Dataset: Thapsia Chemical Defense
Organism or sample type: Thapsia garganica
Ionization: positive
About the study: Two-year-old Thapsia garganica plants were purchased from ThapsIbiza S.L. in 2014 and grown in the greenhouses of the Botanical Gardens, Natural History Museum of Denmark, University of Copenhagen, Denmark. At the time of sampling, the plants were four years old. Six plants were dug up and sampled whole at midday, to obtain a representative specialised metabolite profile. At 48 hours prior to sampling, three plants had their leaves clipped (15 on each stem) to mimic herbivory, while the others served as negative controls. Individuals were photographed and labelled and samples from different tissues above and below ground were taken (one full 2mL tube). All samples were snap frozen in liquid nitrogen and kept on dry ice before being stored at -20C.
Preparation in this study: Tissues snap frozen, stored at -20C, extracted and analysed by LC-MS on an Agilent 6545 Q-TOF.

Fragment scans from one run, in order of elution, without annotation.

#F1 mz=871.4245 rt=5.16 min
{"peaks": {"119.0843": 5, "153.1065": 6, "211.1462": 3, "283.0180": 16, "286.9885": 3, "297.1795": 5, "341.1715": 100, "341.4118": 3, "342.1670": 3, "385.1616": 38, "450.2292": 3, "465.2579": 29, "483.2713": 97, "483.7278": 3, "484.2777": 4, "527.2621": 15, "611.4619": 9, "687.3171": 3}}

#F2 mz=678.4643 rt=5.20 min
{"peaks": {"93.0290": 11, "125.0959": 11, "161.1296": 8, "184.0708": 9, "237.0897": 13, "313.2720": 9, "325.2377": 14, "353.2263": 25, "354.2307": 31, "366.1932": 11, "437.2515": 11, "438.2478": 12, "506.3138": 13, "574.3624": 11, "576.3580": 9, "590.3747": 21, "660.4407": 11, "678.4636": 100}}

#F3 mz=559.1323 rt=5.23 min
{"peaks": {"43.0529": 41, "74.0502": 57, "75.0422": 12, "83.0863": 48, "134.9789": 17, "151.1098": 49, "175.0813": 35, "207.0325": 38, "209.0336": 47, "225.0652": 17, "226.0625": 20, "267.9971": 63, "270.0014": 23, "285.0448": 35, "485.1083": 29, "532.2189": 10, "556.0294": 10, "559.1298": 100}}

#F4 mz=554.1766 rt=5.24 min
{"peaks": {"45.0150": 3, "73.0464": 100, "73.0896": 3, "147.0658": 5, "149.0433": 3, "207.0319": 84, "207.1038": 3, "208.0343": 5, "223.0624": 28, "250.9675": 3, "265.0202": 3, "266.9988": 72, "267.0595": 3, "267.9988": 4, "281.0509": 60, "324.9841": 2, "341.0182": 5, "355.0701": 10}}

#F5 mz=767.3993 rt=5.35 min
{"peaks": {"194.9991": 2, "223.2066": 2, "241.2169": 2, "271.1692": 2, "321.1454": 3, "325.2368": 7, "353.1717": 3, "365.2300": 12, "366.2388": 2, "381.1666": 31, "382.1707": 3, "399.1727": 2, "409.2548": 2, "442.1842": 5, "443.1686": 100, "444.1711": 6, "680.9770": 2, "767.4010": 25}}

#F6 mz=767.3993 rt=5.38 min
{"peaks": {"81.0684": 2, "164.0123": 3, "169.1216": 3, "223.2034": 4, "241.2140": 2, "269.2098": 4, "313.1049": 3, "321.1457": 8, "325.2385": 6, "365.2300": 19, "381.1687": 29, "401.1528": 2, "442.1843": 3, "443.1685": 100, "443.2724": 3, "444.1698": 5, "627.2642": 2, "767.4017": 33}}

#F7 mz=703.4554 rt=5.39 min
{"peaks": {"167.1442": 11, "189.0918": 10, "197.1317": 17, "213.1656": 18, "221.1316": 22, "225.0893": 17, "225.1286": 59, "231.1016": 58, "239.1434": 100, "241.1593": 32, "267.1376": 52, "270.1504": 34, "271.1706": 18, "284.1646": 81, "295.1343": 11, "299.1636": 49, "312.1608": 33, "325.2375": 20}}

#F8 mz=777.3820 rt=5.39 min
{"peaks": {"385.1622": 25, "385.3726": 2, "386.1649": 2, "429.1539": 3, "549.4832": 2, "605.4847": 1, "692.2320": 2, "700.0878": 1, "709.4106": 2, "733.2835": 3, "733.3924": 100, "733.5253": 2, "733.6199": 1, "734.0856": 1, "734.3972": 12, "735.2869": 1, "777.3836": 49}}

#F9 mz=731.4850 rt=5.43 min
{"peaks": {"100.0743": 5, "241.1614": 6, "259.7646": 7, "266.1532": 6, "267.1377": 5, "274.0840": 4, "301.1431": 5, "325.2356": 20, "344.1863": 100, "345.1892": 5, "371.0237": 4, "478.2604": 6, "604.3044": 4, "611.3204": 9, "685.4412": 5, "686.4236": 7, "696.3000": 5, "731.4885": 33}}

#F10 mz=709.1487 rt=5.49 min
{"peaks": {"384.1787": 100, "385.1815": 23, "597.4862": 9, "709.1486": 84}}

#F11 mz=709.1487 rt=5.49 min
{"peaks": {"325.2385": 1, "384.1790": 100, "385.1821": 63, "385.2773": 2, "709.1484": 4}}

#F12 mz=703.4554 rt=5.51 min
{"peaks": {"197.1311": 8, "211.1470": 12, "223.0625": 11, "223.1451": 9, "225.1266": 49, "227.1403": 13, "231.1021": 9, "239.1428": 100, "241.1572": 20, "249.1272": 8, "267.1370": 41, "270.1479": 7, "281.0480": 15, "284.1636": 49, "299.1626": 26, "312.1604": 22, "325.2396": 27, "344.1842": 15}}

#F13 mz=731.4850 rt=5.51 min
{"peaks": {"46.0651": 8, "105.0686": 2, "231.1042": 2, "239.1441": 7, "267.1400": 5, "284.1630": 4, "299.1683": 4, "312.1597": 16, "316.1908": 2, "325.2400": 5, "343.1527": 2, "344.1862": 100, "344.2794": 3, "345.1868": 4, "353.2630": 2, "639.0951": 2, "674.3873": 2, "731.4820": 24}}

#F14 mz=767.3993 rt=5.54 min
{"peaks": {"325.2393": 1, "339.1579": 1, "399.1782": 12, "443.1674": 1, "723.4091": 100, "724.4094": 7, "767.3992": 36}}

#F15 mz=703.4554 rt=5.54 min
{"peaks": {"225.1246": 6, "239.1415": 11, "267.1295": 4, "270.1451": 4, "299.1632": 10, "312.1605": 10, "313.1627": 4, "325.2357": 9, "344.1860": 100, "348.2256": 4, "355.0720": 12, "393.2237": 4, "429.0896": 7, "503.2957": 4, "505.3115": 4, "556.3704": 4, "563.0734": 4, "615.3859": 14}}

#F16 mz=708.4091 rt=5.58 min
{"peaks": {"57.0691": 2, "69.0689": 2, "71.0859": 3, "111.1174": 2, "126.0990": 2, "134.9813": 3, "153.1256": 2, "183.1734": 2, "325.2382": 7, "352.1475": 2, "384.1791": 100, "384.2703": 2, "384.7894": 2, "385.1624": 4, "385.1815": 4, "525.3540": 2, "664.3899": 4, "708.4079": 24}}

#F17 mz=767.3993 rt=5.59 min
{"peaks": {"399.1778": 18, "663.3856": 1, "723.4088": 100, "724.4135": 11, "767.3984": 34}}

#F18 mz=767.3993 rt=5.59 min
{"peaks": {"57.0689": 1, "69.0693": 1, "163.1474": 2, "211.1465": 1, "269.2131": 3, "295.1653": 5, "325.2373": 8, "339.1572": 15, "355.1873": 2, "399.1790": 100, "399.2797": 3, "400.1807": 4, "443.1662": 3, "663.3881": 9, "664.3885": 1, "723.4084": 26, "724.4097": 2, "767.3939": 2}}

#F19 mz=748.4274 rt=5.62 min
{"peaks": {"81.0698": 5, "95.0863": 6, "121.1027": 5, "183.1176": 5, "197.1314": 5, "205.1948": 7, "209.0963": 8, "223.2053": 7, "241.0865": 5, "241.1230": 13, "257.1552": 5, "269.1161": 7, "269.2117": 27, "283.1334": 56, "285.1488": 16, "325.2380": 100, "326.2415": 6, "653.3688": 5}}

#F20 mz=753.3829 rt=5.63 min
{"peaks": {"385.1620": 16, "709.3928": 100, "710.3964": 7, "753.3829": 39}}

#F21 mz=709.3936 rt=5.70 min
{"peaks": {"149.1339": 1, "385.1570": 1, "471.1668": 1, "611.4553": 1, "674.4717": 1, "707.8286": 1, "709.3939": 100}}

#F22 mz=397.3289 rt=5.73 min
{"peaks": {"161.0988": 12, "201.1600": 3, "220.7895": 29, "333.2425": 21, "397.3275": 100}}

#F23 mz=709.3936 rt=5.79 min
{"peaks": {"55.0549": 3, "57.0694": 4, "67.0538": 3, "101.0733": 3, "134.9821": 14, "145.1010": 3, "147.0434": 4, "238.1802": 3, "239.2361": 7, "297.1770": 4, "323.1612": 6, "325.2359": 7, "341.1712": 15, "365.2285": 36, "385.1617": 100, "386.1635": 7, "665.3993": 14, "709.3908": 32}}

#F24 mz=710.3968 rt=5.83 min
{"peaks": {"341.1714": 1, "385.1631": 1, "598.4896": 1, "666.4056": 13, "666.5052": 1, "667.4085": 1, "710.3967": 100}}

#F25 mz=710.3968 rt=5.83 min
{"peaks": {"109.1020": 4, "124.1195": 4, "153.1283": 4, "205.1949": 5, "224.2094": 3, "269.2106": 9, "270.2158": 9, "297.1844": 21, "298.1859": 14, "325.2374": 31, "326.2415": 12, "341.1724": 58, "342.1761": 63, "348.2222": 4, "385.1649": 5, "666.4053": 100, "667.4102": 6, "710.3978": 5}}

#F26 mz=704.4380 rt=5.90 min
{"peaks": {"271.1683": 3, "317.1721": 1, "325.2378": 100, "325.3240": 3, "326.2399": 3, "345.1672": 2, "575.5017": 3, "669.3957": 1, "687.4074": 14, "704.4359": 26}}

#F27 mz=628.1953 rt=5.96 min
{"peaks": {"45.0143": 2, "73.0465": 100, "73.0879": 3, "147.0657": 11, "149.0442": 5, "207.0324": 39, "223.0633": 26, "224.0633": 2, "265.0197": 3, "266.9997": 88, "268.0001": 4, "281.0519": 59, "282.0512": 2, "324.9896": 3, "339.0402": 3, "341.0184": 28, "355.0706": 33, "356.0723": 2}}

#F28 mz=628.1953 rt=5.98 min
{"peaks": {"73.0458": 9, "149.0449": 4, "207.0311": 4, "221.0823": 2, "223.0636": 35, "267.0000": 7, "281.0516": 14, "297.0827": 11, "341.0193": 8, "342.0212": 2, "355.0708": 100, "355.1639": 3, "356.0708": 6, "371.1023": 71, "371.1939": 2, "372.1046": 5, "429.0887": 21, "445.1213": 11}}

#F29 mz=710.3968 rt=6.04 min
{"peaks": {"189.0161": 9, "204.0389": 15, "205.0425": 12, "248.0293": 100, "249.0337": 43, "250.0406": 6, "269.2101": 5, "325.2366": 9, "326.2393": 9, "347.2224": 6, "348.2233": 9, "385.1628": 31, "386.1657": 40, "514.2495": 7, "572.2584": 14, "573.2620": 37, "574.2682": 7, "710.3948": 13}}

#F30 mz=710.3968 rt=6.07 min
{"peaks": {"135.1177": 6, "189.0153": 13, "204.0392": 24, "205.0451": 5, "248.0289": 100, "249.0337": 62, "250.0386": 11, "325.2358": 13, "326.2392": 6, "347.2190": 14, "348.2250": 5, "385.1625": 28, "386.1666": 41, "513.2471": 8, "572.2591": 18, "573.2634": 46, "574.2676": 6, "710.3931": 9}}

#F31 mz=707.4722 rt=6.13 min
{"peaks": {"57.0701": 3, "134.9819": 3, "135.1167": 9, "137.1311": 3, "149.1318": 3, "167.1433": 3, "185.1523": 3, "205.1936": 3, "233.1901": 3, "263.1266": 4, "267.1158": 4, "325.2381": 19, "339.1541": 5, "383.2395": 72, "384.2406": 6, "595.4577": 4, "633.4347": 3, "707.4711": 100}}

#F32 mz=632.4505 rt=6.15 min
{"peaks": {"71.0853": 3, "83.0839": 4, "85.1005": 4, "93.0689": 2, "99.0429": 4, "135.1169": 2, "205.1952": 5, "215.1753": 3, "223.2043": 4, "247.0321": 3, "289.1758": 2, "308.2200": 100, "308.2853": 3, "309.2241": 12, "325.2379": 13, "335.1444": 2, "404.2102": 2, "632.4495": 72}}

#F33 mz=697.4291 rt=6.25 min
{"peaks": {"163.0421": 2, "186.2211": 21, "399.3955": 1, "546.1033": 2, "599.5078": 1, "651.4175": 1, "653.4378": 19, "654.4446": 1, "693.1835": 1, "693.7770": 1, "693.8887": 1, "695.9036": 1, "697.4293": 100}}

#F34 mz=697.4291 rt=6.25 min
{"peaks": {"123.0412": 2, "141.1638": 2, "177.1607": 1, "186.2211": 21, "261.2253": 2, "270.1582": 3, "313.2670": 3, "341.1734": 5, "365.1434": 4, "439.1617": 2, "503.5252": 2, "583.3551": 3, "600.2833": 2, "600.5133": 2, "653.4406": 100, "653.5584": 2, "654.4420": 9, "697.4310": 43}}

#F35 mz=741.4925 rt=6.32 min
{"peaks": {"254.0879": 2, "313.1751": 9, "340.1587": 4, "342.1368": 5, "351.2803": 2, "462.1538": 3, "577.4461": 100, "577.5153": 5, "577.5580": 3, "577.6277": 3, "578.0997": 3, "578.3767": 4, "578.4497": 11, "578.5244": 5, "578.8565": 3, "578.9457": 4, "578.9827": 4, "741.4927": 99}}

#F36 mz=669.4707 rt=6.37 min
{"peaks": {"165.0886": 4, "223.1275": 6, "282.2398": 4, "303.1953": 3, "317.2123": 4, "338.2765": 4, "355.0701": 7, "391.2434": 8, "420.2863": 3, "429.2633": 6, "485.3323": 3, "539.3726": 5, "540.3804": 34, "543.3672": 5, "557.3784": 21, "581.3806": 21, "651.4561": 15, "669.4703": 100}}

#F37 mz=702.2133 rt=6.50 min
{"peaks": {"73.0464": 21, "147.0643": 3, "207.0312": 4, "221.0847": 8, "223.0652": 25, "281.0503": 23, "297.0829": 18, "341.0182": 18, "342.0193": 4, "355.0703": 68, "356.0691": 8, "371.1003": 100, "371.1703": 3, "372.1020": 6, "429.0884": 67, "429.2018": 4, "445.1205": 38, "447.0572": 3}}

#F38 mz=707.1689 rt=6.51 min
{"peaks": {"189.8856": 1, "223.0606": 2, "300.0750": 1, "372.1012": 1, "410.3007": 1, "507.1006": 1, "620.3101": 1, "661.4244": 2, "702.9926": 1, "707.1694": 100}}

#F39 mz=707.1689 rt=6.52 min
{"peaks": {"73.0476": 3, "358.0699": 2, "359.0673": 2, "400.9839": 2, "408.2573": 1, "431.0818": 3, "488.3858": 2, "577.5070": 1, "595.4625": 1, "686.8477": 1, "689.4677": 1, "703.5358": 1, "704.6991": 1, "704.8232": 1, "707.1689": 100}}

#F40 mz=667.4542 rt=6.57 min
{"peaks": {"71.0143": 16, "97.1016": 28, "124.1205": 72, "124.1599": 10, "147.0646": 36, "193.1225": 8, "275.1928": 4, "301.2140": 12, "319.2234": 20, "319.2832": 2, "331.1877": 6, "371.2120": 21, "387.2503": 23, "414.2914": 50, "502.4516": 24, "503.4073": 84, "505.0030": 7, "667.4567": 100}}

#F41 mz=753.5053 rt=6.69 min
{"peaks": {"59.0594": 3, "60.0430": 5, "101.0707": 100, "101.1235": 2, "102.0746": 2, "102.0910": 14, "455.1993": 1, "685.4588": 2, "695.4716": 1, "735.5659": 1, "753.5089": 33}}

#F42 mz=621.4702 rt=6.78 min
{"peaks": {"57.0690": 67, "71.0472": 48, "71.0930": 2, "83.0835": 11, "309.2000": 8, "313.2740": 29, "315.9724": 9, "323.1790": 36, "365.2234": 31, "365.2551": 12, "365.9727": 62, "366.0745": 3, "491.3274": 9, "491.7719": 11, "491.8331": 3, "547.4006": 13, "621.4742": 100}}

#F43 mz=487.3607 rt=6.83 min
{"peaks": {"90.8710": 4, "249.1241": 8, "249.1744": 1, "276.8096": 6, "305.1539": 19, "305.1850": 2, "420.8443": 2, "487.3643": 100}}

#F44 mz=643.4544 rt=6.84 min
{"peaks": {"90.0624": 10, "325.2381": 7, "325.2572": 3, "397.3325": 2, "411.3561": 6, "530.4538": 2, "590.6146": 4, "608.4414": 5, "643.4593": 100}}

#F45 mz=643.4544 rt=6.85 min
{"peaks": {"85.9977": 7, "315.1525": 10, "315.2094": 1, "325.2336": 10, "365.7378": 9, "508.4053": 12, "508.4741": 1, "519.3317": 11, "519.3846": 2, "540.9613": 6, "574.4856": 8, "625.5544": 7, "629.7141": 4, "639.6098": 3, "643.4587": 100}}

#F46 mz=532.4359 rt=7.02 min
{"peaks": {"60.0442": 100, "60.0845": 3, "102.0890": 13, "102.1262": 2, "125.0946": 5, "268.8865": 2, "529.4965": 3}}

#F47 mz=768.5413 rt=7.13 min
{"peaks": {"60.0423": 3, "88.0749": 95, "88.1234": 5, "102.9825": 2, "119.0844": 10, "187.2263": 6, "283.1815": 1, "441.3714": 12, "489.3589": 9, "581.0450": 2, "681.4626": 7, "763.9982": 3, "768.5419": 100}}

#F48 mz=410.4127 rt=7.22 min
{"peaks": {"186.2194": 22, "187.1850": 3, "187.2248": 100, "187.8116": 2, "187.9963": 2, "189.0071": 5, "195.1235": 12, "196.1268": 16, "196.1616": 2}}

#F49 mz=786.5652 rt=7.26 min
{"peaks": {"60.0460": 29, "101.0719": 86, "101.0990": 4, "102.0920": 100, "507.7476": 18}}

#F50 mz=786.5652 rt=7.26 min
{"peaks": {"44.9048": 11, "60.0434": 100, "60.0656": 5, "60.0842": 3, "101.0694": 41, "101.1157": 3, "107.9262": 7, "386.2802": 6, "696.7646": 2, "729.9529": 23, "730.0078": 5}}

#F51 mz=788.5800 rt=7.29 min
{"peaks": {"60.0439": 100, "60.0750": 6, "102.0671": 2, "102.0908": 73, "102.1417": 2, "313.2684": 12, "313.2983": 2, "569.7776": 11, "699.3719": 11, "699.4222": 2, "746.3522": 3, "784.1852": 3, "788.5817": 39}}

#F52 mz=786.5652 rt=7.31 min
{"peaks": {"60.0421": 36, "101.0702": 100, "101.0952": 6, "101.1190": 4, "102.0910": 61, "178.9679": 2, "249.9004": 2, "314.1052": 7, "362.0662": 9, "503.2208": 12, "617.3904": 9, "758.4398": 1, "786.5607": 36}}

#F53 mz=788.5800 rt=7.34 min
{"peaks": {"60.0434": 31, "102.0705": 3, "102.0908": 100, "160.1286": 4, "236.0263": 1, "413.2220": 2, "490.1898": 5, "594.5925": 9, "660.2654": 4, "726.9785": 4, "788.5792": 14}}

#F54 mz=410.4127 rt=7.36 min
{"peaks": {"57.0699": 6, "121.0646": 2, "186.2213": 100, "186.7997": 1, "187.2248": 30, "195.1197": 7}}

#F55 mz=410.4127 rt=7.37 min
{"peaks": {"74.0937": 9, "75.0993": 32, "121.0630": 20, "121.0926": 3, "130.1589": 35, "131.1615": 9, "161.0944": 13, "186.2221": 100, "187.2252": 53, "187.8355": 2, "188.0433": 4, "219.2098": 11, "277.8002": 10}}

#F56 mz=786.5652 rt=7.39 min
{"peaks": {"44.0497": 44, "141.0164": 50, "141.0398": 8, "255.0300": 28, "263.2350": 100, "313.2733": 75, "313.3087": 13, "313.3544": 4, "314.3073": 17, "323.9876": 4, "337.2702": 92, "504.9557": 6, "666.9528": 8, "695.8630": 19, "697.6954": 19, "777.2579": 12}}

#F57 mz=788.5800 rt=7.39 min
{"peaks": {"60.0438": 89, "60.0849": 2, "75.0011": 2, "101.0700": 3, "102.0108": 3, "102.0906": 100, "214.0702": 6}}

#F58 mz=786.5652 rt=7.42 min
{"peaks": {"60.0444": 52, "84.9390": 1, "102.0904": 100, "102.1261": 7, "143.1046": 19, "225.1180": 7, "443.8776": 4, "527.4120": 4, "579.7371": 4, "624.7167": 3, "725.5229": 8, "751.6165": 5, "780.5899": 8, "786.5613": 73}}

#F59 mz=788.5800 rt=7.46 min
{"peaks": {"60.0435": 31, "60.0724": 1, "60.0925": 1, "102.0907": 100, "102.1412": 2, "103.0500": 1, "103.0950": 3, "253.1776": 1, "355.0858": 1, "431.2424": 2, "551.4538": 5, "575.5100": 2, "788.5806": 20}}

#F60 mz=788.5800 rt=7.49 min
{"peaks": {"60.0442": 100, "60.0794": 5, "93.0714": 18, "93.1078": 1, "102.0914": 40, "513.1281": 2, "520.5732": 2, "545.3524": 2, "659.1124": 1, "698.1596": 5}}

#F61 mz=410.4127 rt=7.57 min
{"peaks": {"186.2214": 74, "187.2253": 100, "214.1693": 4}}

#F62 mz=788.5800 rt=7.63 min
{"peaks": {"60.0435": 100, "60.0717": 3, "87.0445": 4, "101.0680": 3, "102.0926": 24, "331.1865": 14, "331.2234": 2, "453.3340": 3, "692.4843": 5}}

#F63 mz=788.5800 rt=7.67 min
{"peaks": {"60.0439": 65, "60.0820": 3, "61.0477": 10, "101.0891": 2, "102.0907": 100, "102.1403": 3, "142.0976": 8, "234.1192": 4, "681.9388": 1, "784.2125": 2, "788.5782": 27}}

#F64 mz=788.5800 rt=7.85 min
{"peaks": {"60.0437": 58, "60.0658": 4, "60.0835": 2, "102.0905": 100, "102.1414": 2, "103.1309": 7, "200.9333": 1, "373.0958": 2, "521.1327": 1, "544.4381": 1, "788.5738": 12}}

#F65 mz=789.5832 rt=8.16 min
{"peaks": {"60.0441": 97, "60.0827": 3, "102.0908": 100, "103.0935": 10, "187.2232": 6, "466.9500": 3, "578.5189": 12, "721.6186": 4, "789.5872": 12}}

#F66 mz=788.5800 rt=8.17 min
{"peaks": {"60.0431": 30, "102.0907": 100, "102.1405": 2, "531.4106": 2, "788.5793": 24}}

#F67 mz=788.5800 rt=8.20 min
{"peaks": {"59.0600": 4, "60.0445": 100, "60.0823": 4, "61.0454": 14, "102.0913": 25, "102.1261": 6, "102.1364": 4, "339.2875": 8, "339.3278": 1, "530.2370": 2, "703.3652": 2}}

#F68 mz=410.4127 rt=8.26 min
{"peaks": {"74.0950": 26, "123.0972": 5, "130.1587": 54, "186.2217": 100, "187.2256": 29, "328.6544": 5}}

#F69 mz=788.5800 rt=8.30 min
{"peaks": {"60.0434": 37, "60.0738": 1, "102.0905": 100, "102.1404": 4, "301.1837": 4, "395.2981": 4, "526.3712": 5, "576.6301": 1, "788.5842": 20}}

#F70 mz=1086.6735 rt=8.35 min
{"peaks": {"325.2322": 7, "327.2797": 2, "343.1522": 3, "545.8427": 1, "727.3857": 2, "772.7073": 2, "899.6877": 2, "1017.6846": 6, "1028.9363": 3, "1080.0311": 1, "1084.9543": 3, "1086.6707": 100}}

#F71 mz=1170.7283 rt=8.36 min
{"peaks": {"60.0437": 9, "60.0644": 2, "101.0720": 29, "101.1069": 1, "102.0912": 100, "102.1302": 5, "615.9998": 2, "727.4072": 5, "1111.6141": 1, "1163.1350": 1, "1163.9691": 3, "1170.7240": 15}}

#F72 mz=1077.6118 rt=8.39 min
{"peaks": {"91.0951": 1, "326.2355": 2, "356.0934": 2, "357.0644": 9, "429.9607": 2, "433.2223": 12, "433.2615": 2, "555.4456": 9, "555.5573": 1, "673.0307": 2, "748.4376": 4, "753.3799": 11, "753.5060": 1, "754.7682": 1, "946.2753": 1, "1071.3137": 3, "1077.6113": 100}}

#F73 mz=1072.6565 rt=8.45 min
{"peaks": {"60.0437": 6, "325.2370": 18, "325.2881": 1, "325.3192": 1, "351.0610": 3, "427.2724": 6, "452.0177": 2, "631.2569": 2, "656.2508": 1, "1066.1296": 1, "1067.1812": 3, "1069.2531": 3, "1072.6577": 100}}

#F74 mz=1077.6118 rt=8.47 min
{"peaks": {"61.0417": 3, "191.8782": 4, "753.3964": 12, "753.4787": 2, "753.5280": 1, "950.8640": 1, "1071.1411": 2, "1072.9689": 4, "1073.1187": 1, "1077.6163": 100}}
